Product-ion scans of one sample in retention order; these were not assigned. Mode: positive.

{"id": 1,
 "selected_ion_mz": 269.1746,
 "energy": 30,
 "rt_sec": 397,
 "mass_to_charge": [54.368,194.960,211.589],
 "RelativeIntensity": [87,100,92]}

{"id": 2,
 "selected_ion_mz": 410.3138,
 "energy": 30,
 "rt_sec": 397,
 "mass_to_charge": [52.662,54.600,124.871],
 "RelativeIntensity": [100,82,81]}

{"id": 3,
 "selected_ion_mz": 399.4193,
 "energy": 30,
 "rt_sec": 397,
 "mass_to_charge": [57.255,107.836,135.984,175.521,187.705],
 "RelativeIntensity": [100,81,100,81,93]}

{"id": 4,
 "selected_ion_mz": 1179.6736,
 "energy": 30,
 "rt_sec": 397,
 "mass_to_charge": [134.977,272.077,412.278,417.368],
 "RelativeIntensity": [80,100,92,76]}

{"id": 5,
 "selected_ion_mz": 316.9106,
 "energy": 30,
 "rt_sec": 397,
 "mass_to_charge": [67.561,204.822,210.760],
 "RelativeIntensity": [81,100,93]}

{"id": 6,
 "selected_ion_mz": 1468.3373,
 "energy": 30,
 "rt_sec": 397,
 "mass_to_charge": [198.789,214.840,894.851,1016.357],
 "RelativeIntensity": [79,100,97,90]}

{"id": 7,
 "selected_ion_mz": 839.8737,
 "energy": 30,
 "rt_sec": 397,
 "mass_to_charge": [184.073,185.077,397.106,525.322],
 "RelativeIntensity": [100,15,5,5]}

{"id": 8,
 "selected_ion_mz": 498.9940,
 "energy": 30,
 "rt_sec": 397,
 "mass_to_charge": [53.320,84.385,100.621,121.889,131.857,136.392,304.933],
 "RelativeIntensity": [85,96,97,86,90,92,100]}

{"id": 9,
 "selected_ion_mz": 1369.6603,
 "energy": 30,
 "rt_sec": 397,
 "mass_to_charge": [184.074,207.954,418.057,468.162,610.670,857.575,1213.657],
 "RelativeIntensity": [100,24,25,27,25,27,30]}

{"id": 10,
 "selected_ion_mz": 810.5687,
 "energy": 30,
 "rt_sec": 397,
 "mass_to_charge": [123.720,184.073,225.335,577.947],
 "RelativeIntensity": [7,100,8,8]}

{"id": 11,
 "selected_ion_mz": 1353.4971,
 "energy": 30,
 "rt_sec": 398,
 "mass_to_charge": [829.456,1065.442,1266.293,1273.996],
 "RelativeIntensity": [82,99,88,100]}

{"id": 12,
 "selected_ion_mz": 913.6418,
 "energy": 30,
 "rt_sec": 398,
 "mass_to_charge": [107.668,108.117,168.464,184.073],
 "RelativeIntensity": [29,30,31,100]}

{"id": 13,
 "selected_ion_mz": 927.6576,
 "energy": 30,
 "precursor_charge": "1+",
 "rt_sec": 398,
 "mass_to_charge": [172.225,184.074,313.822,421.076,438.219,472.731,688.932],
 "RelativeIntensity": [25,100,24,25,25,23,29]}

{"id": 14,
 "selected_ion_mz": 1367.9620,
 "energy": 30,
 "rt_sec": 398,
 "mass_to_charge": [177.951,184.073,185.077,194.894,279.978,316.717,465.460,827.532],
 "RelativeIntensity": [4,100,13,4,4,3,4,5]}

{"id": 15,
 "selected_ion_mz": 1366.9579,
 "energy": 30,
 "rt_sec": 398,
 "mass_to_charge": [184.073,185.077,826.533,827.539],
 "RelativeIntensity": [100,6,3,6]}

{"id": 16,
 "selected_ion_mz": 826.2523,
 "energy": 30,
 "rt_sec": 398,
 "mass_to_charge": [184.073],
 "RelativeIntensity": [100]}

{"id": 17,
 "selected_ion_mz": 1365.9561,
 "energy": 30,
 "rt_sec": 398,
 "mass_to_charge": [184.073,826.536],
 "RelativeIntensity": [100,8]}

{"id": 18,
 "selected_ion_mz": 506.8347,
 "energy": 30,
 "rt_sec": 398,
 "mass_to_charge": [78.716,165.289,179.550,210.999,267.811,275.473,400.227],
 "RelativeIntensity": [100,85,86,86,88,78,87]}

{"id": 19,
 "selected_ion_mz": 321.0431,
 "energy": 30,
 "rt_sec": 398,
 "mass_to_charge": [71.942,82.140,99.897,200.505,209.234,252.401],
 "RelativeIntensity": [88,94,98,88,98,100]}

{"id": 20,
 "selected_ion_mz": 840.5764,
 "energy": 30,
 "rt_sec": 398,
 "mass_to_charge": [132.442,183.943,184.073,533.686],
 "RelativeIntensity": [11,12,100,12]}

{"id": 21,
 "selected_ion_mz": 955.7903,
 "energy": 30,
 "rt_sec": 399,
 "mass_to_charge": [102.092,143.994,441.046,653.671],
 "RelativeIntensity": [100,84,100,96]}

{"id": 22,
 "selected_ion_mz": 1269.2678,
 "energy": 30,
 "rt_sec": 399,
 "mass_to_charge": [184.073,524.315,525.318,804.074,1174.995],
 "RelativeIntensity": [100,91,32,15,14]}

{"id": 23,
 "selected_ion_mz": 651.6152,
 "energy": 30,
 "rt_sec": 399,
 "mass_to_charge": [99.950,104.258,111.184,127.205,183.495,186.088,186.909],
 "RelativeIntensity": [93,91,98,100,93,97,96]}

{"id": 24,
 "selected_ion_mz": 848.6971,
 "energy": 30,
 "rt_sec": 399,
 "mass_to_charge": [146.982,487.221,643.473,665.454,666.457,789.446,790.448],
 "RelativeIntensity": [51,6,4,100,23,18,4]}

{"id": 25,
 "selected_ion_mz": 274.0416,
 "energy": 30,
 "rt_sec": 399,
 "mass_to_charge": [84.075,96.932,120.873,193.122],
 "RelativeIntensity": [78,70,66,100]}

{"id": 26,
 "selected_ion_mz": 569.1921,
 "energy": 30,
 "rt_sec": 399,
 "mass_to_charge": [60.436,128.645,144.285,232.392,265.724,415.725],
 "RelativeIntensity": [78,94,96,81,76,100]}

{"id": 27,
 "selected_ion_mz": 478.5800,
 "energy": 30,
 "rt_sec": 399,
 "mass_to_charge": [88.112,111.856,126.866,153.134],
 "RelativeIntensity": [100,85,89,84]}

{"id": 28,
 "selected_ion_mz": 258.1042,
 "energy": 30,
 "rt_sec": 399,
 "mass_to_charge": [57.374,122.069,125.040,145.381,152.436,188.494,205.892,253.541],
 "RelativeIntensity": [73,77,71,79,77,95,100,76]}

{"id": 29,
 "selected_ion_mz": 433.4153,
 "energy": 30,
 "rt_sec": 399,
 "mass_to_charge": [71.980,146.089,289.948,341.180],
 "RelativeIntensity": [22,25,24,100]}

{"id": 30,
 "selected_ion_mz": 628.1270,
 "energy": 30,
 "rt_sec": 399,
 "mass_to_charge": [68.039,89.060,129.912,133.086,489.525,529.482,535.636],
 "RelativeIntensity": [77,100,77,97,81,81,83]}

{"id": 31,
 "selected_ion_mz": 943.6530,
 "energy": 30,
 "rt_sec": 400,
 "mass_to_charge": [184.073,300.014,301.013,524.311,525.315,826.538],
 "RelativeIntensity": [100,5,7,14,5,5]}

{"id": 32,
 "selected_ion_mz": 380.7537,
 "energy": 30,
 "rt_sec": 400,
 "mass_to_charge": [51.065,73.886,95.133,255.108],
 "RelativeIntensity": [100,99,96,99]}

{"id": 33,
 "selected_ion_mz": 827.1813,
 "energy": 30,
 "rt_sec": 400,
 "mass_to_charge": [184.073,185.077],
 "RelativeIntensity": [100,4]}

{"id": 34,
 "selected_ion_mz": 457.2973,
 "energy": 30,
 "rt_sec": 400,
 "mass_to_charge": [60.965,106.945,174.981,218.133],
 "RelativeIntensity": [100,93,79,80]}

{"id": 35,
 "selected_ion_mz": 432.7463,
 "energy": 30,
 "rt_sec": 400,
 "mass_to_charge": [57.962,86.096,102.141,341.177],
 "RelativeIntensity": [26,33,25,100]}

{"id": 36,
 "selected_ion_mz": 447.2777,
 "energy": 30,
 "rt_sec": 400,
 "mass_to_charge": [52.342,83.099,112.838,159.171],
 "RelativeIntensity": [84,100,85,88]}

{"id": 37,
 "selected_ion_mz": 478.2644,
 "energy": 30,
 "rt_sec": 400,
 "mass_to_charge": [52.764,53.045,53.515,57.307,105.162,446.198],
 "RelativeIntensity": [79,72,78,78,74,100]}

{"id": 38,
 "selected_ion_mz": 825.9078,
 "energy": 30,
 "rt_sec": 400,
 "mass_to_charge": [184.073],
 "RelativeIntensity": [100]}

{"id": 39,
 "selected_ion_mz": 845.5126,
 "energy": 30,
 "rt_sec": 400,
 "mass_to_charge": [147.900,181.027,184.073,228.857,341.178,437.797,523.116,524.316,525.316,682.359],
 "RelativeIntensity": [10,16,61,9,29,10,8,100,21,13]}

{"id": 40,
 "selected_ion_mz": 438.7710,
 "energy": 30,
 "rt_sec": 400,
 "mass_to_charge": [73.922,89.060,133.085,239.149],
 "RelativeIntensity": [72,93,99,100]}

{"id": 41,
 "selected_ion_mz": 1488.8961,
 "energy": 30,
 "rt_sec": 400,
 "mass_to_charge": [151.666,184.073,697.855],
 "RelativeIntensity": [61,100,70]}

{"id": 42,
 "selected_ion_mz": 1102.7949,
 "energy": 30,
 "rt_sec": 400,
 "mass_to_charge": [147.827,188.839,823.949,943.718,946.250],
 "RelativeIntensity": [97,83,100,89,96]}

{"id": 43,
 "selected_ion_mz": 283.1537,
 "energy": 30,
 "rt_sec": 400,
 "mass_to_charge": [50.111,64.849,69.268,75.305,80.385,89.509],
 "RelativeIntensity": [100,83,83,85,96,85]}

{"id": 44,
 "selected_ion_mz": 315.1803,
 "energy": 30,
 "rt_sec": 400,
 "mass_to_charge": [70.269,93.929,151.951,219.719,281.628],
 "RelativeIntensity": [87,100,79,88,84]}

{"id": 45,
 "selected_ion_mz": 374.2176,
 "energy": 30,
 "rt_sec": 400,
 "mass_to_charge": [64.512,95.431,105.156,141.582,344.683,347.199],
 "RelativeIntensity": [100,99,93,93,90,93]}

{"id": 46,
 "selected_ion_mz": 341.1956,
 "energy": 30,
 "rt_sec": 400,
 "mass_to_charge": [90.495,133.180,139.459,155.110,196.967],
 "RelativeIntensity": [88,92,100,92,93]}

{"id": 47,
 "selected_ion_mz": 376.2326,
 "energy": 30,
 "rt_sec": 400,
 "mass_to_charge": [161.341,195.522],
 "RelativeIntensity": [100,97]}

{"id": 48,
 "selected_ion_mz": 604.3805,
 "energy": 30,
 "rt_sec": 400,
 "mass_to_charge": [74.551,138.391,141.855,303.106,505.279],
 "RelativeIntensity": [89,95,87,99,100]}

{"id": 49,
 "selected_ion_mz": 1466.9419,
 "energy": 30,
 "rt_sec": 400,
 "mass_to_charge": [157.590,213.245,306.245],
 "RelativeIntensity": [83,100,98]}

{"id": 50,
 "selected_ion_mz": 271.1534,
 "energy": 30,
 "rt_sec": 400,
 "mass_to_charge": [50.017,51.882,62.338,89.264,94.824,139.267],
 "RelativeIntensity": [83,100,81,89,78,87]}

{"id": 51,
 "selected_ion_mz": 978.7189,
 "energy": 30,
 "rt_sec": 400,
 "mass_to_charge": [113.726,116.357,163.862],
 "RelativeIntensity": [95,100,98]}

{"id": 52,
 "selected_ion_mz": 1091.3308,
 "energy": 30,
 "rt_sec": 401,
 "mass_to_charge": [175.106,175.124,401.780,512.162,589.021],
 "RelativeIntensity": [77,100,85,92,88]}

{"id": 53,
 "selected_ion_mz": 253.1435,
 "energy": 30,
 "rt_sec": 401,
 "mass_to_charge": [51.071,59.183,67.719,73.711,74.753,75.528,172.871],
 "RelativeIntensity": [94,84,86,99,86,86,100]}

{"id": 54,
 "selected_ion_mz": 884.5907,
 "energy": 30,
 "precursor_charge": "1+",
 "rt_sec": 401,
 "mass_to_charge": [184.073,826.539],
 "RelativeIntensity": [100,4]}

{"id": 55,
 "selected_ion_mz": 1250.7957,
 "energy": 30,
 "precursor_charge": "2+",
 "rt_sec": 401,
 "mass_to_charge": [181.027,184.073,185.076,524.314,525.316,665.455,666.462,789.441,790.445,826.542,827.542,848.519,849.516,1099.663],
 "RelativeIntensity": [5,100,4,25,4,37,20,16,8,11,4,17,11,4]}

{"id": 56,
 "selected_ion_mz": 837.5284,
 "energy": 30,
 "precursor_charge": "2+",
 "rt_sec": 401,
 "mass_to_charge": [184.052,184.073,185.077,524.313,665.455,666.456,789.449,848.523,849.528],
 "RelativeIntensity": [5,100,4,15,20,7,6,8,5]}

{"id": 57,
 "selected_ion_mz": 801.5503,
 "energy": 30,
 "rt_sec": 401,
 "mass_to_charge": [86.096,184.073,219.174],
 "RelativeIntensity": [4,100,17]}

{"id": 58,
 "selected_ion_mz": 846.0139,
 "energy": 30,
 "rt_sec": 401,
 "mass_to_charge": [104.107,125.000,166.103,171.217,184.073,248.216,309.777,341.179,524.314,525.320,598.665,663.486],
 "RelativeIntensity": [5,8,4,4,100,4,4,12,38,15,4,4]}

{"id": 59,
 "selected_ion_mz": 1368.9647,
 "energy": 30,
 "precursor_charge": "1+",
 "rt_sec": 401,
 "mass_to_charge": [184.073,185.077,186.078,537.710,831.502],
 "RelativeIntensity": [100,17,6,6,6]}

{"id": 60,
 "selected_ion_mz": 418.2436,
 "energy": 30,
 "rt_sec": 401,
 "mass_to_charge": [73.884,77.169,111.333,126.689,157.677,248.893,338.528,416.734],
 "RelativeIntensity": [85,86,83,92,90,98,98,100]}

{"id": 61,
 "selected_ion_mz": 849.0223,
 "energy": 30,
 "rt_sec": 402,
 "mass_to_charge": [146.982,184.073,487.222,643.472,665.454,666.457,789.447,790.449],
 "RelativeIntensity": [60,3,6,4,100,46,15,9]}

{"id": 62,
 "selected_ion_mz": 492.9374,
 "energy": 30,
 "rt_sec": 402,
 "mass_to_charge": [84.194,133.141,225.857],
 "RelativeIntensity": [85,100,96]}

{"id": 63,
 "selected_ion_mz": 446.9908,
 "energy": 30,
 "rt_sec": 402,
 "mass_to_charge": [74.467,77.829,110.647,160.374,217.625],
 "RelativeIntensity": [82,73,72,83,100]}

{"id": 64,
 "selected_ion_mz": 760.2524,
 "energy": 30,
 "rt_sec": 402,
 "mass_to_charge": [80.058,102.091,123.117,146.982,184.073,195.042,316.260,577.426],
 "RelativeIntensity": [41,65,62,90,92,41,45,100]}

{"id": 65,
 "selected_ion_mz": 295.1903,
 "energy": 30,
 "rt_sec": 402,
 "mass_to_charge": [110.032,113.885,151.024,176.004],
 "RelativeIntensity": [91,100,100,91]}

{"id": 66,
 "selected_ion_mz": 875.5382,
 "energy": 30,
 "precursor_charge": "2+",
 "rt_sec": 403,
 "mass_to_charge": [166.160,202.108,284.186,467.314,508.863,584.711,722.392,768.465,768.638,857.548,858.048,858.550,1229.124,1548.939],
 "RelativeIntensity": [48,18,23,17,18,18,17,19,15,99,100,23,17,32]}

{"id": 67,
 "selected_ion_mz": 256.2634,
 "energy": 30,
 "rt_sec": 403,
 "mass_to_charge": [55.231,55.272,56.532,57.207,69.415,159.171,164.744,187.937,256.264],
 "RelativeIntensity": [23,22,22,22,23,23,25,23,100]}

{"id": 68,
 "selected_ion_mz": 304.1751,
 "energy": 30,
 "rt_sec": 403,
 "mass_to_charge": [52.468,82.229],
 "RelativeIntensity": [89,100]}

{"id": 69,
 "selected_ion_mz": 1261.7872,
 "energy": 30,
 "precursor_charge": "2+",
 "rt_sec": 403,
 "mass_to_charge": [184.073,334.012,474.662,534.220,665.453,666.460,789.447,790.452,848.516,849.523,1090.673,1816.837],
 "RelativeIntensity": [14,7,9,8,100,47,49,22,62,17,8,10]}

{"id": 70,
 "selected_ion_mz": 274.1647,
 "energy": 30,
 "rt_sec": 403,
 "mass_to_charge": [113.059,221.117,239.127],
 "RelativeIntensity": [56,53,100]}

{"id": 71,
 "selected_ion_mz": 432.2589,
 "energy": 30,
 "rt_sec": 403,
 "mass_to_charge": [67.906,88.112,88.118,154.960,255.161,276.939,314.156,357.160],
 "RelativeIntensity": [31,100,35,31,31,31,29,37]}

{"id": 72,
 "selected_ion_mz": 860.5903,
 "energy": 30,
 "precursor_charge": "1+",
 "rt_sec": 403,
 "mass_to_charge": [184.073,802.536],
 "RelativeIntensity": [100,4]}

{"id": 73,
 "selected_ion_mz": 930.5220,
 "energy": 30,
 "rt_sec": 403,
 "mass_to_charge": [146.982,184.074,203.236,311.135,665.452,715.796,789.448,838.061,848.522],
 "RelativeIntensity": [26,17,9,10,100,12,23,12,21]}

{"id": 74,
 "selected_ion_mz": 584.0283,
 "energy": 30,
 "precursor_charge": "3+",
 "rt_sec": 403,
 "mass_to_charge": [169.362,233.708,634.361,1064.858,1434.430],
 "RelativeIntensity": [73,75,83,77,100]}

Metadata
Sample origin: Caenorhabditis elegans
Instrument: Thermo Orbitrap ID-X Tribrid
Sample: medium: NGM plates with OP50, 51 mM NaCl; time: day 1 adult; method: positive mode lipidomics, C18; material: whole worms (day 1 adults); genotype: wild type; chromatography: Reversed phase; Thermo Accucore Vanquish C18+ UHPLC (100 x 2.1mm, 1.5um)
Project: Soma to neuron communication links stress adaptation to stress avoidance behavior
